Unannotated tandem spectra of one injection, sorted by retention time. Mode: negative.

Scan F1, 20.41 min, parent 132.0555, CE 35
(91.0289, 100), (132.0556, 94), (67.0289, 70), (105.0445, 28), (81.0445, 21), (65.0133, 16), (74.9925, 12), (58.0285, 6), (64.0180, 5), (90.0335, 4), (50.0023, 4), (66.0037, 3), (77.0132, 3), (90.0165, 3), (89.0133, 2), (65.9859, 2), (97.0008, 2)

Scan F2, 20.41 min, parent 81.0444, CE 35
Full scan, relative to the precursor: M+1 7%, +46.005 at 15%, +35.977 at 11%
(81.0445, 100), (65.0133, 16), (64.0180, 6), (65.9671, 1)

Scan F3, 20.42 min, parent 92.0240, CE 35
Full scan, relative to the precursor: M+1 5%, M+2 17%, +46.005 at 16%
(65.0132, 100), (92.0241, 60), (50.0023, 5)

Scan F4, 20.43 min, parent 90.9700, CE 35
(90.9701, 100), (50.0024, 6), (74.9895, 6), (64.0181, 1), (59.9660, 1), (64.0055, 1), (56.9453, 1)

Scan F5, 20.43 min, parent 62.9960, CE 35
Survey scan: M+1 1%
(62.9961, 100)

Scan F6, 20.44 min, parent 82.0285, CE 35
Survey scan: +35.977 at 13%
(82.0285, 100), (65.9972, 11), (64.0180, 5), (66.0085, 4), (55.0356, 1)

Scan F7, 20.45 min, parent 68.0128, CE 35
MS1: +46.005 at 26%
(68.0129, 100), (50.0024, 40), (65.9973, 3)

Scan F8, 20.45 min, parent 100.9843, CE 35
(56.9945, 100), (58.0285, 92), (74.9925, 89), (60.9918, 53), (66.0243, 16)

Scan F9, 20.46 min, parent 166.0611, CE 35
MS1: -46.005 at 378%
(79.9561, 100), (124.0506, 19), (97.0394, 16), (80.9638, 11), (81.0446, 11), (82.0398, 11), (139.0501, 9), (74.9926, 9), (67.0288, 6), (123.0550, 5), (65.0132, 5), (69.0798, 5), (82.0285, 4), (58.0286, 4), (98.0236, 4), (109.0392, 4), (65.9973, 4), (98.9062, 4), (148.8146, 4), (113.0104, 3), (72.0951, 3)

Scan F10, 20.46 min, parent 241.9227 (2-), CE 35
(228.9330, 100), (241.9230, 92), (74.9925, 65), (215.9436, 57), (202.9538, 38), (229.4337, 32), (228.9053, 23), (75.9934, 18), (250.9398, 18), (330.9153, 17), (216.4434, 15), (286.5198, 12), (355.0946, 11), (226.8629, 11), (69.0395, 10), (439.0742, 10), (136.1592, 10), (97.3224, 10), (203.4531, 10), (397.6701, 9), (356.8387, 9), (74.0211, 9), (215.9164, 9), (58.4021, 9), (66.0638, 9), (54.2225, 9), (424.0788, 9), (355.9925, 9)

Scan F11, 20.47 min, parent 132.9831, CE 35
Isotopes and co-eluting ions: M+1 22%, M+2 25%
(132.9832, 100), (74.9925, 9), (91.0289, 3), (93.0000, 3), (106.0398, 3), (65.0132, 3), (82.0397, 1), (92.0323, 1), (92.0240, 1), (105.0445, 1), (68.0241, 1)

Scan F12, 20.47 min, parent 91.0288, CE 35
(91.0288, 100), (74.9894, 21), (50.0024, 21), (64.0180, 4), (59.9660, 3), (65.0134, 3), (63.8953, 2)

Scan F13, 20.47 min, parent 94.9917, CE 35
(76.9688, 100), (94.9917, 52)

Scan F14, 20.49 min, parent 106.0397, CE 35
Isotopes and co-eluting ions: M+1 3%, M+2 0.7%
(106.0398, 100), (65.0132, 14), (64.0180, 11), (79.0288, 1), (69.9529, 1)

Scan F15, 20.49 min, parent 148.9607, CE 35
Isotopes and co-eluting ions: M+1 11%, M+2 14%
(148.9609, 100), (74.9925, 55), (106.0398, 2), (75.9933, 1)

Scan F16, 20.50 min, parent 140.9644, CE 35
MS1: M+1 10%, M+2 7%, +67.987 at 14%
(74.9925, 100), (63.9612, 6), (140.9646, 3)

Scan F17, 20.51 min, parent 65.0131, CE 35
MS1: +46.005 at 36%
(65.0133, 100), (64.0055, 2)

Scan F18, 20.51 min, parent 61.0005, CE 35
(60.9918, 100)

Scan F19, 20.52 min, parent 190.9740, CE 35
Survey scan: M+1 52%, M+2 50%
(190.9741, 100), (164.9385, 9), (150.9584, 3), (90.9701, 3), (132.9830, 2), (74.9926, 1), (76.9901, 1), (108.0555, 1), (81.0446, 1)

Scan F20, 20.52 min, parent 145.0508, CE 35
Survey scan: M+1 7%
(118.0399, 100), (145.0510, 43), (77.0133, 10), (65.0133, 5), (64.0180, 5), (91.0287, 4), (105.0317, 3), (72.0136, 3), (100.9246, 2), (72.0110, 2), (71.9098, 2), (104.0241, 2), (63.9879, 2)

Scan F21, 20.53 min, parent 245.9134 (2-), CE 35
(232.9229, 100), (74.9925, 83), (219.9335, 48), (241.9397, 45), (233.4236, 39), (254.9295, 28), (254.4305, 28), (219.9447, 26), (338.8950, 20), (60.9918, 14), (75.9934, 14), (219.4453, 13), (242.4398, 12), (228.9496, 12), (76.9902, 12), (241.4406, 12), (439.8674, 12), (377.9248, 10), (382.8859, 10), (396.9094, 9), (208.9519, 9), (199.9373, 8), (425.6059, 8), (307.9628, 8), (202.2879, 8), (377.9573, 8), (226.8761, 8), (134.3353, 8)

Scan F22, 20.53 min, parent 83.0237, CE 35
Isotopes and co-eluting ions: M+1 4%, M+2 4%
(83.0238, 100), (65.0132, 2), (68.0003, 1)

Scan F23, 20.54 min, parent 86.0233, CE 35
(86.0234, 100), (68.9850, 5), (60.3119, 4), (58.6663, 4), (61.4859, 4)

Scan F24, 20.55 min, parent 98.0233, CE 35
(98.0235, 100), (66.0085, 4), (80.0241, 3), (70.0286, 2), (71.9853, 2), (50.9764, 2)

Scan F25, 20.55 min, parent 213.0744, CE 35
(213.0778, 100), (64.9690, 20), (149.1154, 12), (63.9612, 10), (147.0998, 7), (142.0041, 5), (141.0005, 3), (93.0527, 3), (92.0493, 3), (136.0426, 2), (157.0151, 2), (137.0462, 2), (148.1121, 2), (65.9684, 2), (156.0115, 1), (146.0967, 1), (66.9648, 1), (134.0269, 1)

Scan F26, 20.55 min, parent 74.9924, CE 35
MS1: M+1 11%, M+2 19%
(74.9925, 100)

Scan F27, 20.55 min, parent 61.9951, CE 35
(61.9872, 100), (61.9952, 50), (60.9919, 1)

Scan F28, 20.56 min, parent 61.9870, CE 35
(61.9872, 100), (61.9952, 51), (60.9919, 1)

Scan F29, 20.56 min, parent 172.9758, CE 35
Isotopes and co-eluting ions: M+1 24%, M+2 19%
(132.9832, 100), (172.9760, 83), (74.9925, 47), (154.9588, 19), (90.9701, 17), (132.0556, 10), (154.9468, 8), (146.0348, 7), (65.0132, 5), (91.0289, 4), (119.0238, 4), (146.0712, 4), (131.0353, 3), (133.9839, 3), (131.0815, 3), (106.0398, 3), (65.9972, 2), (105.0446, 2), (67.0289, 2)

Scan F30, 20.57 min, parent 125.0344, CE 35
(125.0343, 100), (67.0288, 64), (65.9972, 43), (83.0236, 29), (58.0286, 25), (96.0427, 18), (114.9909, 17)

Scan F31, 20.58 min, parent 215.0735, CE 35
(215.0735, 100), (148.9609, 24), (66.9648, 22), (149.1155, 12), (65.9570, 11), (147.0998, 8), (174.9402, 6), (143.9999, 5), (192.9510, 5), (144.0077, 5), (92.0492, 4), (93.0525, 3), (74.9925, 3), (142.9964, 3), (188.9535, 3), (132.9833, 3), (138.0384, 2), (159.0108, 2), (139.0417, 2), (158.0073, 2), (171.0187, 1), (149.9615, 1), (172.0034, 1), (132.0556, 1), (136.0230, 1), (151.1229, 1), (65.0133, 1), (63.9612, 1)

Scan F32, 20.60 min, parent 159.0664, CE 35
(78.9176, 100), (74.9925, 86), (106.0398, 73), (159.0666, 60), (65.0133, 47), (132.0556, 46), (118.0398, 22), (76.9901, 17), (93.0527, 13), (91.0289, 11), (119.0478, 10), (90.0086, 8), (90.9702, 7), (92.9662, 7), (89.0133, 6), (132.0193, 6), (132.9835, 6), (135.9815, 6), (140.9643, 5), (144.0430, 5), (133.0510, 4), (113.0959, 4), (115.0752, 3), (75.9934, 3), (92.0242, 3), (145.9059, 3), (68.9784, 3)

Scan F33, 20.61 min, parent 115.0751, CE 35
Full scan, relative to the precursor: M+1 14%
(115.0753, 100), (74.9926, 46), (73.0395, 30), (71.0490, 14), (89.0132, 9), (71.0126, 9), (59.0126, 7), (80.0392, 4), (61.0029, 4)

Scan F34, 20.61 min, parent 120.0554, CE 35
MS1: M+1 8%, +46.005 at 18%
(120.0555, 100), (94.9918, 7), (65.0132, 4), (79.0289, 3), (93.0081, 3), (61.9871, 2), (105.0318, 1), (78.0337, 1), (69.0470, 1), (68.9467, 1)

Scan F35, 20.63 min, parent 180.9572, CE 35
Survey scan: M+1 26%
(74.9925, 100), (140.9645, 43), (158.9753, 14), (180.9566, 4), (82.0398, 2), (75.9932, 2)

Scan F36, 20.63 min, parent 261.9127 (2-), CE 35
(261.9129, 100), (257.9290, 86), (270.9185, 58), (235.9332, 53), (258.4293, 43), (224.9425, 38), (74.9925, 37), (244.9379, 35), (271.4187, 32), (248.9239, 23), (428.8833, 20), (222.1009, 18), (236.4332, 17), (60.9918, 17), (215.9371, 16), (248.9005, 14), (249.4232, 12), (270.9440, 12), (231.9492, 10), (388.9067, 9), (72.0519, 9), (222.9448, 8), (429.8904, 8), (123.7081, 8), (105.4074, 8), (124.5199, 8), (89.1692, 8), (142.8104, 8)

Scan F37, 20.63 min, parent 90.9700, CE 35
(90.9700, 100), (74.9895, 8), (50.0024, 8), (64.0179, 2), (51.0713, 1)

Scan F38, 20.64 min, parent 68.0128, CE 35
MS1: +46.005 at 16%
(68.0129, 100), (50.0024, 37), (65.9973, 3)

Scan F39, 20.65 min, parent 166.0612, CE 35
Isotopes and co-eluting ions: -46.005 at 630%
(79.9561, 100), (124.0505, 20), (97.0396, 14), (81.0447, 10), (80.9640, 10), (82.0398, 9), (74.9926, 8), (139.0503, 8), (65.0133, 7), (109.0398, 6), (150.0083, 6), (136.0516, 5), (58.0286, 4), (138.0657, 3)

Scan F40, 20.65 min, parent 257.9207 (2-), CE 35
(191.9751, 100), (231.9678, 98), (244.9321, 49), (231.9418, 32), (74.9926, 31), (209.4475, 25), (209.9463, 23), (245.4322, 21), (257.9223, 20), (133.9840, 16), (283.9265, 15), (132.9832, 11), (222.9357, 11), (372.0491, 10), (62.1496, 10), (66.0384, 10), (155.4001, 10), (60.2707, 9), (195.4015, 9), (134.6216, 9), (113.6631, 9), (188.7451, 9), (309.4830, 9), (60.9209, 9), (146.5267, 8), (287.9222, 8), (68.7800, 8), (76.8266, 8)

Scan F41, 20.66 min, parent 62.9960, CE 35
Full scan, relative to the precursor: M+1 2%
(62.9961, 100), (60.9918, 1)

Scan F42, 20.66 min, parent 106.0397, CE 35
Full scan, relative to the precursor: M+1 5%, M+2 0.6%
(106.0398, 100), (65.0133, 16), (64.0180, 11), (79.0290, 1)

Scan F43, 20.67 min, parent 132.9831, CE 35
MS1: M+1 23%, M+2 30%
(132.9832, 100), (74.9925, 8), (91.0289, 3), (93.0000, 3), (65.0132, 2), (106.0399, 2), (74.9896, 1), (67.0290, 1), (92.0322, 1), (82.0397, 1), (105.0449, 1)

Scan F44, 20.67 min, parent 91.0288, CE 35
(91.0288, 100), (74.9894, 29), (50.0024, 23), (64.0180, 5), (59.9659, 3), (56.0097, 2), (63.0048, 2)

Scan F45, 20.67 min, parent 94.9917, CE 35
(76.9688, 100), (94.9918, 52)

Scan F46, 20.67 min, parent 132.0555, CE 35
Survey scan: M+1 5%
(91.0289, 100), (132.0556, 85), (67.0289, 72), (105.0446, 28), (81.0445, 17), (65.0133, 13), (74.9924, 13), (64.0180, 7), (77.0131, 5), (90.0165, 4), (90.0336, 4), (58.0285, 3), (130.0398, 3), (66.0166, 3), (50.0024, 2), (106.0400, 2)

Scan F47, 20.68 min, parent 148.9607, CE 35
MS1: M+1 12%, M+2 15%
(148.9609, 100), (74.9925, 58), (106.0399, 2), (75.9933, 1)

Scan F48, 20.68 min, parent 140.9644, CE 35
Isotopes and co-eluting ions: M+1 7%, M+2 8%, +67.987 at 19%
(74.9925, 100), (63.9612, 5), (140.9646, 2)

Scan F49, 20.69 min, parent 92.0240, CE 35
(65.0133, 100), (92.0241, 63), (50.0024, 6), (51.0057, 3)

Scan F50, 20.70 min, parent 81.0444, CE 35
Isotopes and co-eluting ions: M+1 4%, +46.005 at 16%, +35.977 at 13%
(81.0445, 100), (65.0133, 15), (64.0180, 3), (66.0883, 1)

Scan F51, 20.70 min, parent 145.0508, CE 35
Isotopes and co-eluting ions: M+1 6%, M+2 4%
(118.0399, 100), (145.0509, 44), (77.0133, 11), (65.0133, 6), (64.0180, 4), (104.0242, 3), (119.0238, 3), (114.8776, 2)

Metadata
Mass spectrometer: Q Exactive
Preparation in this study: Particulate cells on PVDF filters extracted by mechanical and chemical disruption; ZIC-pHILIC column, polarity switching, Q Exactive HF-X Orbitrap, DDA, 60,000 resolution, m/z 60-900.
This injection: material: marine particulate matter on filter; latitude and longitude as deposited: 48.15 N, 123.01 W; treatment: unamended control (no labelled homarine); method: HILIC negative mode DDA; time: 0 hours; setting: Puget Sound seawater, 8 m depth, summer
Title: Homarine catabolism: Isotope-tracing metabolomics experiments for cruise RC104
